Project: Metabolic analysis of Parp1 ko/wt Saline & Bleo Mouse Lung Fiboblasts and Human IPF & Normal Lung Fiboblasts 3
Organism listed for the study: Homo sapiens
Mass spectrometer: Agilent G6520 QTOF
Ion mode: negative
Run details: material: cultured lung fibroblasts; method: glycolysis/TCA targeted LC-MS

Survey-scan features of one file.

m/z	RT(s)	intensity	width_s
174.989	853	7.5e2	20
192.956	853	5.8e2	27
417.068	853	5.0e2	5
212.928	853	4.9e2	22
271.158	853	4.8e2	18
259.918	854	4.7e2	7
136.936	855	5.9e2	15
241.215	857	9.3e2	26
250.980	857	8.4e2	10
868.000	857	4.5e2	8
161.841	858	7.5e2	42
121.030	859	1.0e3	47
136.890	859	6.9e2	24
305.018	859	6.3e2	5
287.912	859	5.9e2	4
152.936	859	5.3e2	29
194.901	859	4.8e2	5
336.896	859	4.7e2	5
195.809	860	8.5e2	41
176.044	860	7.7e2	26
211.932	860	5.1e2	11
489.277	860	4.6e2	20
192.958	860	4.5e2	9
1005.971	861	9.3e2	75
513.299	861	4.5e2	16
341.023	861	4.5e2	7
909.050	862	6.6e2	39
223.018	862	5.2e2	14
470.255	865	7.0e2	31
330.919	866	7.0e2	9
209.933	866	6.0e2	11
160.841	866	4.5e2	10
299.005	867	8.8e2	40
176.983	867	8.0e2	26
316.064	867	5.3e2	20
170.832	867	4.4e2	30
143.107	868	1.0e3	93
174.954	868	9.6e2	29
248.043	868	7.8e2	13
978.979	868	7.8e2	15
856.979	868	7.1e2	40
187.096	869	6.1e2	10
882.020	870	7.6e2	52
263.053	870	7.2e2	19
1046.005	870	5.9e2	10
387.021	870	5.7e2	12
989.015	870	5.5e2	18
269.245	870	4.5e2	9
693.962	870	4.5e2	18
327.017	871	5.4e2	24
312.904	873	9.3e2	21
211.929	873	6.2e2	17
279.232	873	5.2e2	17
487.286	874	9.1e2	44
197.806	874	8.2e2	53
345.086	874	6.3e2	16
1079.998	874	4.9e2	4
728.997	875	5.3e2	33
173.954	876	5.5e2	10
241.217	877	8.9e2	63
173.958	877	6.8e2	12
177.038	877	4.7e2	6
330.919	878	8.6e2	42
305.025	878	6.2e2	6
192.956	878	5.0e2	14
978.973	879	7.0e2	12
193.051	879	6.4e2	12
489.276	879	5.9e2	28
884.004	879	5.0e2	38
332.914	879	4.6e2	10
235.179	880	7.5e2	36
171.137	882	9.2e2	32
116.968	882	6.8e2	17
336.895	882	6.0e2	17
755.983	883	8.8e2	46
274.053	883	8.3e2	17
292.889	883	7.5e2	30
978.984	885	8.1e2	4
208.072	885	5.2e2	11
339.032	887	7.6e2	32
173.957	887	6.9e2	17
161.841	888	7.6e2	12
248.044	888	7.2e2	9
161.839	889	6.3e2	10
208.068	889	5.9e2	23
142.022	890	4.4e2	8
978.972	891	6.5e2	25
693.972	891	5.2e2	37
728.989	891	5.1e2	20
199.803	891	5.1e2	21
279.229	891	5.0e2	14
433.296	891	4.8e2	16
271.159	891	4.7e2	7
187.100	891	4.5e2	8
146.043	893	9.9e2	9
121.028	893	7.0e2	9
1032.019	893	4.9e2	9
316.059	893	4.8e2	23
444.235	893	4.7e2	17
193.052	894	9.0e2	48
327.014	894	6.5e2	61
195.813	895	6.4e2	19
248.040	896	7.3e2	19
250.981	897	5.1e2	25
212.930	898	5.7e2	4
159.842	898	5.2e2	9
171.100	898	5.1e2	17
470.258	898	4.8e2	12
336.900	900	1.0e3	16
263.049	900	6.2e2	10
287.909	902	9.1e2	21
195.031	902	4.8e2	24
173.954	903	8.1e2	14
162.838	903	5.8e2	40
199.169	903	4.6e2	36
248.046	904	6.3e2	7
130.087	904	5.9e2	26
176.043	906	8.7e2	24
305.022	906	5.6e2	19
194.904	907	8.3e2	23
171.101	907	7.5e2	29
276.051	907	4.8e2	10
176.983	908	5.4e2	11
503.267	909	4.7e2	13
136.893	910	5.1e2	9
982.291	912	7.6e2	9
345.088	912	6.2e2	33
314.904	912	5.4e2	31
728.997	912	5.0e2	26
299.001	913	6.7e2	36
208.070	913	6.6e2	13
433.293	913	5.7e2	13
332.911	914	5.9e2	17
470.252	914	5.4e2	26
289.907	914	4.5e2	8
364.888	915	9.7e2	41
174.986	915	8.4e2	14
336.901	915	7.9e2	10
327.016	915	6.6e2	8
130.084	916	7.4e2	12
197.809	916	6.2e2	19
121.030	917	7.6e2	27
366.885	918	6.4e2	41
159.844	918	5.3e2	20
248.044	919	6.8e2	13
192.955	919	5.1e2	7
896.010	920	8.2e2	8
285.099	920	7.0e2	8
978.983	920	6.8e2	16
197.806	921	9.4e2	56
268.900	921	5.2e2	33
339.029	922	7.1e2	6
290.904	922	5.8e2	14
235.180	922	5.4e2	21
253.217	922	5.1e2	16
227.201	923	7.2e2	34
909.052	923	5.6e2	67
161.839	923	5.5e2	14
209.065	923	5.5e2	22
211.930	924	6.1e2	35
417.072	924	4.7e2	13
195.031	925	4.7e2	4
150.938	925	4.6e2	7
241.218	926	7.1e2	8
173.957	926	5.7e2	23
310.900	928	7.5e2	46
339.034	928	6.3e2	6
289.906	928	5.2e2	7
223.021	929	7.3e2	18
709.940	929	5.8e2	31
693.970	929	5.5e2	8
253.215	929	4.6e2	22
274.050	930	7.1e2	19
208.072	930	6.5e2	12
116.970	931	8.4e2	22
285.096	931	8.0e2	38
470.255	931	5.7e2	13
314.904	933	5.2e2	9
284.267	934	9.5e2	29
339.028	934	6.3e2	24
299.007	934	5.7e2	16
248.040	935	7.6e2	7
269.248	935	6.1e2	18
121.031	935	5.5e2	10
635.354	935	4.8e2	34
130.088	936	5.7e2	22
159.842	936	5.4e2	17
160.840	936	4.9e2	30
289.910	936	4.7e2	13
330.921	937	8.9e2	14
305.019	937	5.6e2	17
489.278	937	5.4e2	60
581.955	937	5.2e2	8
290.905	938	6.9e2	9
227.198	938	6.0e2	8
250.979	938	5.4e2	9
957.255	938	4.8e2	7
249.974	939	5.0e2	16
196.901	940	5.2e2	38
299.002	941	5.5e2	10
